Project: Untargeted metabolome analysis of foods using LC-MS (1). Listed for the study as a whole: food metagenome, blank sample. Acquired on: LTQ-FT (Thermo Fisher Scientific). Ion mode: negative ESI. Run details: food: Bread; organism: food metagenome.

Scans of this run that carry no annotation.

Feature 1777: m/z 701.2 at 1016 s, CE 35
1) 280.9:4
2) 341.0:12
3) 342.0:2
4) 383.1:5
5) 425.2:3
6) 443.1:4
7) 444.2:4
8) 502.9:7
9) 504.1:5
10) 545.3:9
11) 587.0:17
12) 588.2:5
13) 665.2:100
14) 666.3:50

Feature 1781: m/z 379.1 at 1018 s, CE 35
1) 143.0:8
2) 161.0:100
3) 162.0:6
4) 163.1:3
5) 179.0:25
6) 199.0:6
7) 221.1:9
8) 262.9:11
9) 280.8:23
10) 311.0:5
11) 334.9:3
12) 341.1:46
13) 342.0:8
14) 343.2:12

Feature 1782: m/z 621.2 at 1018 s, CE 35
1) 279.0:57
2) 280.0:29
3) 341.0:22
4) 342.0:32
5) 384.3:11
6) 426.3:20
7) 440.5:16
8) 444.1:19
9) 502.8:37
10) 504.3:100
11) 506.3:23
12) 531.1:8
13) 584.0:6
14) 585.9:9

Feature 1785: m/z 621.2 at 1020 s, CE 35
1) 220.9:4
2) 279.1:100
3) 280.9:3
4) 323.0:4
5) 341.0:54
6) 383.3:20
7) 425.1:9
8) 440.5:4
9) 443.0:25
10) 500.8:4
11) 503.0:61
12) 521.0:3
13) 576.3:7
14) 603.1:4

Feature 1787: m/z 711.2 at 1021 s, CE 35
1) 369.0:5
2) 502.7:2
3) 545.2:11
4) 593.2:3
5) 605.1:2
6) 652.8:2
7) 665.2:100
8) 675.2:2

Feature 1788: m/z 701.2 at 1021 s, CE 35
1) 341.0:7
2) 361.1:4
3) 383.1:9
4) 425.0:3
5) 443.3:4
6) 502.8:7
7) 503.9:3
8) 545.3:7
9) 546.3:3
10) 587.1:6
11) 588.0:3
12) 665.2:100
13) 666.3:59
14) 667.3:31

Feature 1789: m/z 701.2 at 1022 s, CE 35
1) 340.9:5
2) 383.1:3
3) 424.9:2
4) 443.4:3
5) 503.0:8
6) 545.3:6
7) 587.2:6
8) 588.2:4
9) 665.3:100
10) 666.3:44

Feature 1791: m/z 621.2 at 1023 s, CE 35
1) 221.2:9
2) 263.0:12
3) 279.0:100
4) 280.7:9
5) 341.1:28
6) 383.2:18
7) 425.1:35
8) 442.9:18
9) 503.1:60
10) 503.9:3
11) 504.7:3
12) 552.8:5
13) 560.8:3
14) 576.6:5

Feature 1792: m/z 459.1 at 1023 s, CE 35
1) 161.2:41
2) 279.1:100
3) 281.0:38
4) 341.2:89
5) 352.4:74
6) 359.1:67
7) 360.0:40
8) 377.5:40
9) 401.3:48
10) 413.2:68
11) 415.8:58
12) 417.2:61
13) 423.2:86
14) 441.4:40

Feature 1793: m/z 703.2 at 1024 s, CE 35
1) 280.9:2
2) 341.0:5
3) 361.0:3
4) 383.1:2
5) 443.0:4
6) 503.1:6
7) 545.4:6
8) 546.4:2
9) 588.1:3
10) 605.1:3
11) 643.1:3
12) 665.3:100
13) 666.2:52
14) 667.3:22

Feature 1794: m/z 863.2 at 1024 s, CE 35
1) 281.0:2
2) 341.2:2
3) 443.1:3
4) 502.9:9
5) 521.1:4
6) 545.3:5
7) 587.0:3
8) 665.1:20
9) 707.2:8
10) 749.3:6
11) 827.2:100

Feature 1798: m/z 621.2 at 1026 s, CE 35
1) 179.2:4
2) 279.1:93
3) 280.8:7
4) 322.9:10
5) 341.0:51
6) 366.1:3
7) 383.3:13
8) 425.0:27
9) 442.8:23
10) 503.0:100
11) 504.6:5
12) 506.4:3
13) 556.4:4
14) 584.7:6

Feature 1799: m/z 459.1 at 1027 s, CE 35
1) 171.1:33
2) 239.4:18
3) 278.9:28
4) 281.0:20
5) 310.9:51
6) 324.9:32
7) 341.0:57
8) 383.0:30
9) 411.3:27
10) 413.0:42
11) 420.9:53
12) 429.5:23
13) 430.9:27
14) 440.9:100

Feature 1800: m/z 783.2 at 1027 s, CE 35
1) 341.1:5
2) 383.3:6
3) 440.9:3
4) 442.9:4
5) 503.0:11
6) 545.3:8
7) 587.2:9
8) 604.9:8
9) 665.3:100

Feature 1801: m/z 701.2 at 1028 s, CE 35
1) 280.8:2
2) 341.1:5
3) 383.2:4
4) 425.1:3
5) 443.0:3
6) 503.0:5
7) 545.2:7
8) 587.1:4
9) 588.1:3
10) 589.4:2
11) 665.3:100
12) 666.3:48
13) 667.3:23

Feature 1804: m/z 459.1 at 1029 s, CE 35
1) 152.9:51
2) 178.7:33
3) 220.7:32
4) 279.1:70
5) 297.4:99
6) 340.8:100
7) 351.2:58
8) 359.3:75
9) 368.3:36
10) 388.2:19
11) 400.9:60
12) 415.2:83
13) 423.2:25
14) 440.3:26

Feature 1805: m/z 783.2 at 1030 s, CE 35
1) 340.9:7
2) 383.3:2
3) 425.0:5
4) 442.9:5
5) 502.9:13
6) 545.3:7
7) 587.0:8
8) 604.9:7
9) 665.2:100

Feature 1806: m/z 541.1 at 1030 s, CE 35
1) 161.0:17
2) 179.1:6
3) 198.9:14
4) 221.1:6
5) 341.0:23
6) 383.2:16
7) 425.1:16
8) 443.0:10
9) 443.9:5
10) 481.1:5
11) 483.3:5
12) 503.2:100
13) 504.2:29
14) 505.1:16

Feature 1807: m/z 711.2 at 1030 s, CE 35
1) 443.9:9
2) 594.3:4
3) 636.5:2
4) 665.6:68
5) 666.4:100
6) 694.2:6

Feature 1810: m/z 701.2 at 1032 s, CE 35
1) 341.0:3
2) 359.1:2
3) 383.2:3
4) 443.0:2
5) 502.9:3
6) 545.3:5
7) 587.0:5
8) 665.2:100

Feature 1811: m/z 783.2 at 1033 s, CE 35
1) 341.0:7
2) 383.2:4
3) 424.9:4
4) 442.8:6
5) 502.9:10
6) 545.2:6
7) 587.1:6
8) 605.1:2
9) 665.3:100

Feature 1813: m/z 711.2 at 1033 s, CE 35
1) 311.1:2
2) 624.2:2
3) 655.1:2
4) 665.3:23
5) 666.2:100
6) 671.0:2

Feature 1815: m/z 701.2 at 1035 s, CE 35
1) 341.1:4
2) 383.1:3
3) 425.1:2
4) 503.0:4
5) 539.1:2
6) 545.2:6
7) 587.2:5
8) 665.2:100

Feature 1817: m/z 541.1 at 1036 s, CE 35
1) 161.1:11
2) 179.0:8
3) 198.9:6
4) 281.0:4
5) 341.0:20
6) 383.2:13
7) 421.0:6
8) 424.9:23
9) 426.1:4
10) 443.1:6
11) 483.2:4
12) 503.2:100
13) 504.2:24
14) 505.2:14

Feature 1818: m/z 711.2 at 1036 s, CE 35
1) 370.2:3
2) 443.6:2
3) 595.1:4
4) 636.8:2
5) 665.2:30
6) 666.2:100
7) 676.0:4

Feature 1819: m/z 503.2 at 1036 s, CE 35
1) 160.9:37
2) 179.1:68
3) 220.9:100
4) 277.0:18
5) 322.9:57
6) 323.5:11
7) 341.3:72
8) 385.1:62
9) 424.3:21
10) 443.2:37
11) 445.4:13
12) 456.9:44
13) 465.0:14
14) 483.3:11

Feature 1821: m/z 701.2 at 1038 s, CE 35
1) 340.9:5
2) 383.2:3
3) 424.9:2
4) 442.8:2
5) 503.0:6
6) 545.3:7
7) 587.2:6
8) 665.2:100

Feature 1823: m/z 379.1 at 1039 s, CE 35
1) 143.1:9
2) 161.0:100
3) 162.0:11
4) 178.9:44
5) 199.0:13
6) 217.1:11
7) 221.0:11
8) 263.0:5
9) 281.0:31
10) 311.0:7
11) 321.2:10
12) 341.1:55
13) 342.2:8
14) 343.3:18

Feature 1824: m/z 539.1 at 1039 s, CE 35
1) 161.0:17
2) 179.0:16
3) 199.0:24
4) 220.9:6
5) 340.9:30
6) 383.0:14
7) 425.1:20
8) 427.1:7
9) 443.2:9
10) 481.0:8
11) 483.3:8
12) 503.1:100
13) 504.2:37
14) 505.2:34

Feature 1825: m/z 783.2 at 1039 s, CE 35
1) 340.9:6
2) 341.8:5
3) 425.1:6
4) 426.0:7
5) 442.8:5
6) 502.6:10
7) 504.2:4
8) 545.4:11
9) 546.3:6
10) 587.3:4
11) 588.3:9
12) 605.1:6
13) 665.3:40
14) 666.3:100

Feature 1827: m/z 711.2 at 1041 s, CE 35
1) 369.0:7
2) 485.1:2
3) 545.1:4
4) 646.7:2
5) 665.3:100
6) 675.1:2

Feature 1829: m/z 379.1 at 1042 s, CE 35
1) 112.9:6
2) 143.0:5
3) 161.0:100
4) 162.0:8
5) 179.0:45
6) 180.0:5
7) 199.0:7
8) 221.1:9
9) 262.8:9
10) 280.9:31
11) 321.2:5
12) 341.1:34
13) 342.1:7
14) 343.0:9

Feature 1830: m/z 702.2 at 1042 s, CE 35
1) 341.1:4
2) 341.9:3
3) 383.2:3
4) 425.1:3
5) 426.1:3
6) 442.8:3
7) 502.9:6
8) 504.0:4
9) 545.3:6
10) 546.3:3
11) 587.0:6
12) 588.2:4
13) 665.2:100
14) 666.2:49

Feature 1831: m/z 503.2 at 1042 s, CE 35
1) 155.0:10
2) 179.0:89
3) 221.1:46
4) 248.6:21
5) 250.7:22
6) 272.2:16
7) 323.2:100
8) 337.0:15
9) 341.1:89
10) 371.0:32
11) 385.2:64
12) 413.0:14
13) 464.5:9
14) 465.2:12

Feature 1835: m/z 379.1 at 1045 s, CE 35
1) 143.0:10
2) 161.0:100
3) 162.1:11
4) 178.9:37
5) 221.0:8
6) 222.1:6
7) 262.9:14
8) 281.0:24
9) 310.9:9
10) 321.1:4
11) 340.3:6
12) 341.2:41
13) 342.2:6
14) 343.0:14

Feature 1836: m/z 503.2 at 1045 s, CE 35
1) 161.0:51
2) 178.9:72
3) 221.1:26
4) 323.1:100
5) 337.1:35
6) 341.0:80
7) 385.0:47
8) 386.9:24
9) 443.3:25
10) 445.1:22
11) 456.7:35
12) 465.1:20
13) 467.1:26
14) 484.9:40

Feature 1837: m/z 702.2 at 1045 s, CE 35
1) 341.0:4
2) 360.1:2
3) 383.2:3
4) 425.1:5
5) 426.2:2
6) 442.8:3
7) 503.0:8
8) 545.2:8
9) 546.3:4
10) 587.1:9
11) 588.2:3
12) 605.1:2
13) 665.2:100
14) 666.4:40

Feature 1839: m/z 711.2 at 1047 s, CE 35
1) 369.1:8
2) 545.4:2
3) 593.4:2
4) 621.1:5
5) 665.2:100
6) 675.0:4

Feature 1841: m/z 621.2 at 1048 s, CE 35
1) 263.1:7
2) 279.0:100
3) 280.9:9
4) 341.0:47
5) 383.2:32
6) 413.0:3
7) 424.9:24
8) 443.0:39
9) 503.0:71
10) 530.5:6
11) 546.9:3
12) 573.2:4
13) 575.0:10
14) 603.3:3

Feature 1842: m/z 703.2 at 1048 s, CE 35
1) 281.1:5
2) 341.1:4
3) 384.0:4
4) 425.1:10
5) 503.1:4
6) 545.3:11
7) 546.4:6
8) 547.3:4
9) 587.0:20
10) 588.2:3
11) 589.0:6
12) 665.2:100
13) 666.3:42
14) 667.3:19

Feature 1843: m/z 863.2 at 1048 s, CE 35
1) 323.3:3
2) 341.0:9
3) 377.0:3
4) 383.1:8
5) 442.7:5
6) 502.9:11
7) 581.3:7
8) 587.3:12
9) 665.2:19
10) 707.4:3
11) 749.2:9
12) 796.0:6
13) 827.2:100
14) 827.8:3

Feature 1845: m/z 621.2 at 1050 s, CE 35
1) 250.6:3
2) 279.1:90
3) 280.7:5
4) 341.0:70
5) 383.1:38
6) 425.3:35
7) 442.8:35
8) 500.9:4
9) 503.1:100
10) 556.2:4
11) 561.0:8
12) 575.1:4
13) 591.0:4
14) 603.5:5

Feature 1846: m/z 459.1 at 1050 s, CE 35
1) 130.9:11
2) 160.9:87
3) 179.0:94
4) 279.0:70
5) 311.0:27
6) 321.3:13
7) 336.8:49
8) 341.0:65
9) 342.1:58
10) 366.1:28
11) 376.8:9
12) 401.2:100
13) 412.4:22
14) 413.1:75

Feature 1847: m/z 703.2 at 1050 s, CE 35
1) 341.0:17
2) 361.1:7
3) 383.2:9
4) 425.1:14
5) 426.1:10
6) 442.7:7
7) 503.0:13
8) 504.0:9
9) 545.4:28
10) 587.1:19
11) 588.3:10
12) 665.2:100
13) 666.3:70
14) 667.4:32

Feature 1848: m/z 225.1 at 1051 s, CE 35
1) 156.9:4
2) 167.0:4
3) 179.0:100
4) 181.1:4
5) 197.0:4
6) 207.1:2

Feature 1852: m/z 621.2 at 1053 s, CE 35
1) 233.0:5
2) 250.9:5
3) 279.1:100
4) 280.8:12
5) 340.9:50
6) 383.3:12
7) 425.0:19
8) 443.0:17
9) 481.2:5
10) 503.2:60
11) 547.0:4
12) 561.0:5
13) 584.9:6
14) 591.0:4

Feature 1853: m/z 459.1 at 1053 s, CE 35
1) 160.9:46
2) 222.8:8
3) 279.0:100
4) 319.4:34
5) 323.0:12
6) 327.2:5
7) 341.3:7
8) 347.1:9
9) 389.1:20
10) 401.0:12
11) 406.3:27
12) 408.6:6
13) 412.9:20
14) 421.1:31

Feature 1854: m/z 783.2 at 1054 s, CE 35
1) 341.0:18
2) 383.2:8
3) 424.9:8
4) 443.0:11
5) 502.9:22
6) 545.4:13
7) 573.1:4
8) 587.1:14
9) 605.0:8
10) 665.2:100
11) 733.9:3

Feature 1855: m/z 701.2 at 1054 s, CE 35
1) 341.1:13
2) 361.0:9
3) 383.2:17
4) 442.8:13
5) 444.0:7
6) 502.9:12
7) 545.2:17
8) 546.4:9
9) 587.2:20
10) 588.2:10
11) 605.4:6
12) 665.3:100
13) 666.3:51
14) 667.3:33

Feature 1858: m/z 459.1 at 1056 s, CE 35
1) 161.0:26
2) 242.7:46
3) 279.0:96
4) 344.1:15
5) 349.0:31
6) 369.1:26
7) 373.0:17
8) 413.4:40
9) 420.9:67
10) 423.1:100
11) 441.0:66

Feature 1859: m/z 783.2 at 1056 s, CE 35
1) 221.0:4
2) 322.9:4
3) 341.1:11
4) 383.3:9
5) 425.1:6
6) 441.1:3
7) 442.9:9
8) 502.9:31
9) 545.2:21
10) 574.7:3
11) 587.0:19
12) 605.1:3
13) 647.0:2
14) 665.2:100

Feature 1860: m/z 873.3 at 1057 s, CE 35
1) 369.0:28
2) 663.1:74
3) 697.8:97
4) 796.5:39
5) 815.4:45
6) 827.4:100
7) 828.6:59
8) 836.9:73

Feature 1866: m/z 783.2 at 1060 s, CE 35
1) 280.6:4
2) 341.2:14
3) 383.3:10
4) 424.9:5
5) 441.1:4
6) 503.0:35
7) 545.3:19
8) 587.1:21
9) 604.9:29
10) 665.1:100
11) 737.1:4
12) 746.2:2

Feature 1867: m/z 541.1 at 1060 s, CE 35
1) 161.0:11
2) 179.0:13
3) 221.1:10
4) 281.0:7
5) 340.9:32
6) 342.1:9
7) 383.2:20
8) 425.0:31
9) 425.9:8
10) 442.9:13
11) 481.1:7
12) 503.3:100
13) 504.3:32
14) 505.2:20

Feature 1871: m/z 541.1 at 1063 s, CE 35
1) 160.9:12
2) 178.9:10
3) 199.0:13
4) 221.1:7
5) 280.9:9
6) 323.0:7
7) 340.9:20
8) 379.0:8
9) 383.2:23
10) 424.6:9
11) 425.2:21
12) 503.3:100
13) 504.3:18
14) 505.2:18

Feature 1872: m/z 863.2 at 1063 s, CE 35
1) 383.1:4
2) 425.1:6
3) 443.1:8
4) 503.0:5
5) 521.0:5
6) 539.2:3
7) 545.2:9
8) 586.8:4
9) 604.9:7
10) 665.0:24
11) 707.2:11
12) 749.1:7
13) 767.2:2
14) 827.2:100

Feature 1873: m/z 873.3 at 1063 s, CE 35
1) 530.4:27
2) 531.0:23
3) 665.0:19
4) 736.9:34
5) 755.2:33
6) 783.2:38
7) 784.1:23
8) 812.5:38
9) 815.0:25
10) 815.6:18
11) 827.4:100
12) 837.3:21

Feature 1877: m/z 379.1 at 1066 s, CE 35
1) 143.0:5
2) 160.9:100
3) 162.0:13
4) 163.0:4
5) 178.9:31
6) 180.0:8
7) 221.0:6
8) 263.0:14
9) 281.0:21
10) 321.1:5
11) 323.0:4
12) 341.1:34
13) 342.1:11
14) 343.2:8

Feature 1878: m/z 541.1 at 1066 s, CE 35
1) 161.0:18
2) 179.1:10
3) 199.0:11
4) 263.0:6
5) 280.9:8
6) 341.0:24
7) 379.1:10
8) 383.2:14
9) 425.1:25
10) 443.0:7
11) 483.1:5
12) 503.2:100
13) 504.2:18
14) 505.3:18

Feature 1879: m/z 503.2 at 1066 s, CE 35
1) 160.9:51
2) 179.0:32
3) 196.9:10
4) 221.2:19
5) 263.0:16
6) 269.1:15
7) 281.0:11
8) 323.0:49
9) 341.1:100
10) 385.2:62
11) 424.2:9
12) 425.1:12
13) 456.9:36
14) 484.8:18
